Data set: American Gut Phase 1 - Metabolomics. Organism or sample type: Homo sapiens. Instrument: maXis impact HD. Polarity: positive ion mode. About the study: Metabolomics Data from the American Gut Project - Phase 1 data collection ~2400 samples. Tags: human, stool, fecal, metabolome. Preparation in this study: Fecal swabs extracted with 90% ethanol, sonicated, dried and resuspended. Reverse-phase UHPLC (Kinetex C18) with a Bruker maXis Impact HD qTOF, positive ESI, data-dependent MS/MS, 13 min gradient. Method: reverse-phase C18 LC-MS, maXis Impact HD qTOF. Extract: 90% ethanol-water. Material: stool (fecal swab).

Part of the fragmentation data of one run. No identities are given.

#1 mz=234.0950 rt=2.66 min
mass, norm. int.
126.040, 6.0
139.051, 25.0
142.112, 4.7
146.041, 11.7
147.037, 5.2
159.036, 7.6
161.052, 6.3
174.069, 11.5
181.037, 3.7
181.059, 6.3
183.080, 18.1
190.065, 7.3
193.999, 3.9
203.078, 4.3
205.086, 21.4
207.052, 8.2
215.113, 3.9
234.095, 100.0

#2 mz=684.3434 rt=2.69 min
mass, norm. int.
102.064, 6.3
127.037, 5.7
133.093, 6.5
321.140, 6.3
481.267, 14.4
503.307, 25.7
525.300, 10.3
528.653, 6.5
558.076, 6.5
567.801, 5.9
591.010, 6.1
627.120, 7.1
646.137, 6.3
649.175, 7.9
662.228, 7.9
671.306, 6.1
682.378, 19.9
684.345, 100.0

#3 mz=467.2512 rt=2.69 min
mass, norm. int.
112.008, 4.5
133.087, 5.2
167.027, 5.8
171.138, 4.6
183.076, 5.8
329.149, 7.0
394.102, 6.4
399.053, 5.3
401.393, 5.5
405.013, 7.7
407.183, 19.2
408.204, 4.8
413.971, 7.7
421.852, 5.5
437.249, 5.8
465.111, 7.2
465.198, 82.3
467.246, 100.0

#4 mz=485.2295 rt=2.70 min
mass, norm. int.
181.108, 9.9
226.123, 9.2
236.114, 6.9
295.158, 31.5
313.106, 6.9
350.191, 6.5
356.029, 7.1
408.209, 12.4
415.989, 6.9
423.228, 100.0
424.234, 19.1
425.232, 7.1
467.219, 54.4
468.663, 6.3
482.268, 56.5
483.223, 9.7
483.273, 18.1
485.235, 26.3

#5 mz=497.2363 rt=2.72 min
mass, norm. int.
133.098, 0.7
159.034, 0.6
196.022, 0.6
204.917, 0.7
207.061, 0.6
269.074, 0.8
312.989, 0.6
316.212, 0.8
331.010, 0.6
352.028, 0.9
354.127, 0.7
377.116, 0.8
388.035, 0.7
442.197, 0.6
469.187, 0.8
481.382, 0.7
495.240, 25.8
497.238, 100.0

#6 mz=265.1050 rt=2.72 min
mass, norm. int.
79.054, 11.9
111.116, 8.6
113.061, 10.3
132.026, 12.2
132.950, 7.6
166.087, 16.2
170.973, 10.6
172.944, 7.6
178.073, 9.3
181.040, 7.9
199.071, 12.2
219.155, 11.3
227.163, 7.9
231.054, 8.6
243.090, 8.9
247.087, 9.9
249.146, 7.3
265.102, 100.0

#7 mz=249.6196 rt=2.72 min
mass, norm. int.
89.059, 6.3
126.043, 11.0
139.051, 9.9
145.019, 9.2
148.059, 7.1
161.065, 26.6
163.030, 12.1
174.074, 6.7
181.040, 17.5
183.080, 18.1
189.042, 22.2
196.086, 9.1
205.091, 36.8
207.054, 31.3
208.056, 6.7
225.062, 13.0
227.106, 100.0
233.070, 31.3

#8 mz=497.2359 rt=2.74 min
mass, norm. int.
269.136, 0.8
437.239, 3.0
495.169, 1.1
495.241, 35.7
497.235, 100.0

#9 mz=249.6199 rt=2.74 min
mass, norm. int.
89.061, 9.4
139.054, 4.7
145.017, 18.9
152.061, 5.8
161.065, 28.2
163.028, 30.9
174.074, 6.5
181.040, 4.9
183.079, 38.2
189.043, 28.3
205.091, 34.2
207.055, 41.9
208.056, 5.2
218.097, 7.6
225.065, 8.8
227.105, 100.0
228.104, 5.1
233.069, 33.1

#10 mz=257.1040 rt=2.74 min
mass, norm. int.
89.059, 6.9
134.974, 7.8
138.033, 10.5
147.036, 21.8
159.051, 5.5
160.043, 6.7
161.047, 9.9
177.046, 9.0
181.082, 5.5
182.062, 13.0
192.017, 6.6
204.073, 10.7
205.014, 12.2
205.078, 9.0
222.028, 5.5
235.088, 9.6
249.045, 15.6
257.104, 100.0

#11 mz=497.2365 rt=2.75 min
mass, norm. int.
437.236, 13.6
438.239, 2.5
495.242, 100.0
497.239, 29.8

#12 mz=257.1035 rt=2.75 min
mass, norm. int.
133.083, 10.4
138.031, 7.9
145.020, 10.2
147.041, 34.9
160.047, 25.1
163.029, 9.1
168.055, 10.4
174.078, 18.7
181.077, 7.7
183.078, 16.2
196.023, 12.1
196.086, 28.7
204.069, 12.3
205.096, 14.9
218.102, 16.0
227.105, 20.8
234.090, 13.4
257.101, 100.0
